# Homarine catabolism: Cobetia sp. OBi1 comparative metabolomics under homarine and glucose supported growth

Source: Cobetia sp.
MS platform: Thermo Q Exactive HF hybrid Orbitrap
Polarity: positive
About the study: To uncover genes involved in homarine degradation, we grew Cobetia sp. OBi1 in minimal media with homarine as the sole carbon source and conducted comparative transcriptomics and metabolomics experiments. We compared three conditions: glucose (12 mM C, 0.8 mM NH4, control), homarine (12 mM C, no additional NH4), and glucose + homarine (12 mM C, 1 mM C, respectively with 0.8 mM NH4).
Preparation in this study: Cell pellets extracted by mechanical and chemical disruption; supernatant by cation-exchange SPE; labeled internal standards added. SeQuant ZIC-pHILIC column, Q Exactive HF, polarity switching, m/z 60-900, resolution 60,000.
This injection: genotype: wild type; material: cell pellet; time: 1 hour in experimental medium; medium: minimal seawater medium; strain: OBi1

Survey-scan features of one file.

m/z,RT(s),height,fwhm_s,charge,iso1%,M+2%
377.146,696,2.0e6,15,-,-,-
376.143,696,2.9e5,13,-,-,-
165.133,697,2.2e6,48,1,10,-
170.043,697,2.0e5,25,-,-,-
393.120,697,1.9e5,15,-,-,-
148.106,698,6.7e6,50,1,11,-
245.114,698,4.2e5,16,1,11,-
192.025,699,2.3e5,30,-,-,-
111.069,699,2.3e5,6,1,7,-
241.080,700,1.2e5,12,-,-,-
202.071,702,1.2e5,11,-,-,-
220.082,703,4.1e5,11,1,9,-
242.064,703,2.8e5,10,1,9,-
111.069,703,2.3e5,28,-,-,-
162.076,704,1.6e5,10,1,8,-
247.093,706,1.5e5,10,1,8,-
159.077,707,2.5e6,13,1,6,1
134.045,707,2.4e6,11,1,4,1
176.103,708,4.2e6,12,1,6,1
198.085,708,1.0e6,12,1,6,-
178.009,708,2.8e5,11,1,4,-
88.040,708,2.3e5,11,-,-,-
70.066,709,1.5e5,33,-,-,-
114.055,711,1.2e5,12,-,-,-
210.038,712,6.9e5,9,1,6,-
188.056,712,2.7e5,9,1,7,-
160.061,712,1.5e5,10,1,6,-
241.031,713,1.3e5,12,-,-,-
270.101,714,4.0e5,12,1,12,5
292.083,714,1.4e5,12,1,11,-
138.055,719,1.4e6,4,1,8,-
143.082,719,5.9e5,4,1,7,-
276.120,721,3.6e5,12,1,10,-
173.021,721,1.9e5,14,1,5,-
98.985,722,1.7e5,13,-,-,-
195.003,723,1.2e5,13,-,-,-
399.145,724,2.8e5,16,1,17,4
275.135,724,1.7e5,10,1,11,-
247.129,725,1.9e5,11,1,11,-
318.060,730,2.0e5,12,1,10,-
325.044,732,6.9e5,13,1,10,2
173.031,732,3.5e5,10,1,3,5
347.026,732,1.9e5,13,1,11,-
342.070,732,1.5e5,12,1,12,-
233.114,733,2.2e5,11,1,10,-
608.090,737,1.9e5,13,1,20,6
625.117,737,1.3e5,13,1,22,-
296.030,738,2.4e5,12,1,6,-
377.146,745,6.8e5,14,-,-,-
372.191,745,1.8e5,13,-,-,-
138.055,752,9.2e5,4,1,6,-
433.023,758,1.6e5,18,1,11,-
324.060,759,4.3e5,12,1,11,2
428.037,759,1.9e5,17,1,13,-
346.042,759,1.5e5,13,1,11,-
112.051,760,1.3e5,13,1,4,-
109.029,768,1.7e5,13,1,8,-
283.019,768,1.5e5,12,1,8,-
138.055,772,6.3e5,8,1,8,-
391.183,773,2.9e5,11,1,16,3
506.100,773,1.8e5,15,-,-,-
484.118,774,5.4e5,15,1,18,8
291.119,783,1.7e5,10,1,14,-
128.954,787,2.7e5,80,-,-,-
118.066,788,4.6e5,55,-,-,-
139.018,788,2.3e5,134,-,-,-
584.090,789,1.6e5,12,1,19,-
246.182,790,2.3e5,26,1,12,-
123.041,790,2.2e5,135,1,10,-
367.095,802,6.0e5,141,-,-,-
369.051,802,2.9e5,14,1,13,-
364.066,803,2.3e5,14,1,11,-
283.019,806,2.1e5,16,-,-,-
278.064,806,1.9e5,15,-,-,-
225.016,806,1.4e5,15,1,8,-
127.039,808,1.2e5,14,1,6,-
277.103,810,3.4e6,12,1,11,2
299.085,810,5.6e5,12,1,11,1
296.046,810,2.4e5,138,-,-,-
119.082,817,1.4e5,23,-,-,-
191.103,819,1.9e6,14,1,7,1
213.085,819,4.8e5,12,-,-,-
128.071,819,2.2e5,15,1,6,-
138.055,822,1.3e6,4,1,8,-
143.082,822,4.2e5,4,-,-,-
142.939,827,1.8e5,7,-,-,-
118.066,828,4.0e5,17,-,-,-
252.977,835,2.1e5,18,-,-,-
133.028,835,1.1e7,13,1,0,5
248.022,835,8.4e6,13,1,0,9
363.016,835,2.8e6,10,-,-,-
478.010,835,2.1e6,10,1,5,17
707.998,835,1.6e6,10,1,10,30
230.995,835,1.1e6,10,-,-,-
365.011,835,3.6e5,10,-,-,-
137.983,835,1.8e5,20,-,-,-
249.020,835,1.6e5,13,-,-,-
593.004,836,2.6e6,10,1,7,23
822.992,836,4.4e5,10,1,22,34
60.045,836,4.3e5,17,-,-,-
60.065,836,3.7e5,14,1,4,-
575.977,836,1.6e5,9,1,8,23
138.055,837,1.2e7,4,1,7,-
143.082,837,4.2e6,4,-,-,-
159.077,837,6.2e5,4,-,-,-
141.074,837,1.9e5,6,-,-,-
148.061,837,1.8e5,4,-,-,-
248.077,854,5.7e5,10,1,10,1
142.939,860,2.1e5,29,-,-,-
164.921,867,1.2e5,52,-,-,-
138.055,876,4.7e6,4,1,8,-
143.082,876,1.7e6,4,-,-,-
159.077,876,3.9e5,4,-,-,-
148.061,876,3.7e5,4,1,4,-
196.108,876,2.2e5,4,-,-,-
112.062,877,1.1e5,20,-,-,-
118.066,879,5.1e5,57,-,-,-
138.055,880,2.1e6,5,1,7,-
143.082,880,7.4e5,5,-,-,-
159.077,880,1.8e5,5,-,-,-
367.095,889,6.2e5,292,-,-,-
306.076,890,3.2e5,11,1,10,5
328.058,890,1.2e5,11,1,9,-
104.071,892,4.5e5,465,1,5,-
118.066,901,3.9e5,20,-,-,-
138.055,907,6.5e5,4,1,7,-
143.082,907,2.3e5,4,-,-,-
138.055,912,1.7e6,5,1,7,-
143.082,912,6.4e5,5,-,-,-
159.077,912,1.4e5,5,-,-,-
118.066,920,3.9e5,22,-,-,-
232.166,925,3.8e5,23,1,10,-
138.055,935,7.4e5,4,1,8,-
143.082,935,2.6e5,4,-,-,-
138.055,940,3.0e6,4,1,7,-
143.082,940,1.1e6,4,-,-,-
159.077,940,2.4e5,4,-,-,-
148.061,940,1.7e5,5,-,-,-
204.135,943,8.1e5,23,1,8,-
226.116,943,1.8e5,23,1,10,-
143.082,949,1.2e5,4,-,-,-
118.066,957,4.7e5,21,-,-,-
116.071,962,1.3e5,28,-,-,-
133.097,963,1.5e5,27,1,6,-
269.126,968,1.5e5,59,-,-,-
138.055,972,4.7e5,4,1,7,-
143.082,972,1.5e5,4,-,-,-
138.055,983,1.1e6,8,1,6,-
143.082,983,4.7e5,8,-,-,-
159.077,983,1.3e5,4,-,-,-
138.055,998,1.2e6,4,1,6,-
143.082,998,4.2e5,4,-,-,-
118.066,1002,5.1e5,155,-,-,-
138.055,1005,2.2e6,4,1,7,-
143.082,1005,9.2e5,4,-,-,-
159.077,1005,2.2e5,4,-,-,-
105.043,1008,1.4e5,388,1,5,-
246.181,1011,2.7e6,26,1,12,-
138.055,1025,3.2e6,4,1,8,-
143.082,1025,1.3e6,4,1,6,-
159.077,1025,2.8e5,4,-,-,-
148.061,1025,1.6e5,8,-,-,-
138.055,1047,4.0e6,4,1,7,-
143.082,1047,1.5e6,4,1,6,-
159.077,1047,3.0e5,4,-,-,-
148.061,1047,1.6e5,4,-,-,-
147.113,1087,5.3e5,26,1,6,1
130.087,1088,2.2e5,29,1,7,-
138.055,1096,7.3e6,4,1,8,-
143.082,1096,4.3e6,4,1,6,-
159.077,1096,8.2e5,4,1,6,-
148.061,1096,4.0e5,4,-,-,-
196.108,1096,2.0e5,4,-,-,-
130.050,1096,1.9e5,4,-,-,-
147.077,1096,1.3e5,4,-,-,-
138.055,1116,3.6e6,4,1,7,-
143.082,1116,1.8e6,4,1,6,-
159.077,1116,3.2e5,4,1,6,-
148.061,1116,1.7e5,4,-,-,-
118.066,1118,4.1e5,5,-,-,-
118.066,1132,4.3e5,16,-,-,-
175.119,1133,2.1e6,30,1,6,-
184.124,1135,2.4e5,28,-,-,-
185.127,1136,5.9e6,28,-,-,-
207.110,1136,1.8e5,28,-,-,-
64.017,1137,2.1e5,80,-,-,-
62.983,1138,1.7e5,369,-,-,-
60.065,1141,2.0e5,78,-,-,-
143.082,1143,3.4e5,4,-,-,-
118.066,1146,3.9e5,12,-,-,-
138.055,1150,7.7e5,6,1,8,-
143.082,1150,4.8e5,5,1,6,-
118.066,1154,3.9e5,15,-,-,-
138.055,1174,7.6e5,6,1,7,-
143.082,1174,5.8e5,6,1,6,-
112.062,1177,1.2e5,18,-,-,-
138.055,1179,7.5e5,4,1,7,-
143.082,1179,5.5e5,4,-,-,-
164.067,1183,5.3e5,461,-,-,-
138.055,1220,1.0e6,4,1,7,-
